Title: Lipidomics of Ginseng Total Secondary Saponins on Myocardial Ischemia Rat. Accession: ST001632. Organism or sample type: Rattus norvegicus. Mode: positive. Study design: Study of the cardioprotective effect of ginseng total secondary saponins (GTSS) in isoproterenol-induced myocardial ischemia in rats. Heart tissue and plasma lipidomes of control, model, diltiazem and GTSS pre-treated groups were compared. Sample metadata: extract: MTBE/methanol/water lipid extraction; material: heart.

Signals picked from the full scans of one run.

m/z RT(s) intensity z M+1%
679.511 199 3.4e4 1 35
701.493 199 2.2e4 1 40
814.577 204 2.9e4 1 44
792.595 204 1.4e4 1 49
435.167 278 2.0e4 1 17
590.237 334 3.0e4 1 37
783.426 356 1.2e4 1 36
543.261 357 4.7e4 1 26
594.160 383 3.2e4 1 31
663.289 396 3.3e4 1 24
680.316 396 1.6e4 1 22
603.269 406 9.2e4 1 30
620.295 406 5.1e4 1 23
625.251 406 3.7e4 1 24
542.324 414 2.9e4 1 30
814.577 417 2.4e4 1 47
468.308 417 2.1e4 - -
701.493 417 1.8e4 - -
500.277 418 4.2e4 1 27
614.329 420 6.2e4 1 29
619.285 420 2.0e4 - -
597.303 420 2.0e4 - -
518.324 420 1.9e4 - -
638.329 424 1.9e5 1 30
621.303 424 4.7e4 1 36
494.324 425 1.0e5 1 26
643.284 425 5.4e4 1 24
516.306 425 1.5e4 - -
522.283 426 2.8e4 - -
792.594 426 1.3e4 - -
570.283 426 5.5e4 1 40
500.277 427 2.4e4 - -
546.282 429 9.4e4 1 28
568.264 429 2.2e4 - -
614.329 431 3.0e4 1 31
597.303 431 1.3e4 - -
638.329 433 1.1e5 1 29
621.303 433 2.8e4 1 41
603.292 433 1.6e4 - -
643.284 434 3.7e4 - -
570.282 435 2.4e4 - -
494.324 436 7.9e4 1 29
522.283 437 1.9e4 - -
526.314 439 3.2e4 1 25
509.287 439 2.1e4 - -
546.282 440 3.9e4 - -
478.322 440 2.4e4 1 42
452.277 440 1.3e4 - -
531.269 440 1.2e4 - -
679.511 441 1.8e4 - -
520.325 443 2.3e4 - -
568.339 444 1.1e6 1 34
590.322 444 1.0e5 1 30
542.321 445 1.8e5 1 28
520.340 446 2.5e6 1 26
1039.672 446 1.3e5 1 55
1063.673 446 1.8e5 1 62
566.321 446 8.5e4 - -
568.353 446 1.5e4 - -
520.359 447 2.4e4 - -
521.335 448 2.9e4 - -
544.339 449 3.7e6 1 29
1069.625 449 3.0e5 1 60
1087.672 449 1.7e5 1 60
526.293 450 1.4e6 1 31
1051.578 450 1.8e5 1 79
478.293 451 2.1e5 - -
1027.578 452 2.1e5 - -
979.578 452 8.8e4 - -
1003.578 455 5.6e5 1 54
568.340 455 4.4e5 1 36
502.293 455 2.0e6 1 25
1045.625 455 1.4e5 1 65
1021.626 455 1.4e5 1 60
1028.582 455 9.4e4 - -
524.275 455 9.0e4 - -
520.340 456 1.4e6 1 27
1063.673 458 6.1e4 - -
527.296 459 3.3e5 1 14
1051.578 459 1.2e5 - -
546.346 459 8.3e4 - -
566.321 459 6.0e4 - -
548.275 459 6.0e4 - -
544.325 459 5.0e4 - -
502.293 462 1.3e6 1 28
570.355 462 2.1e5 1 24
478.293 462 1.6e5 - -
1003.578 463 3.8e5 1 50
979.578 463 1.3e5 - -
514.293 464 7.2e4 1 25
998.552 464 3.3e4 - -
974.552 466 9.2e4 1 48
1029.594 466 6.7e4 - -
950.553 466 4.3e4 - -
524.298 466 2.3e4 - -
528.308 467 3.8e5 1 29
473.266 467 9.6e4 - -
997.626 467 5.9e4 1 67
496.327 467 5.5e4 - -
986.573 467 4.4e4 - -
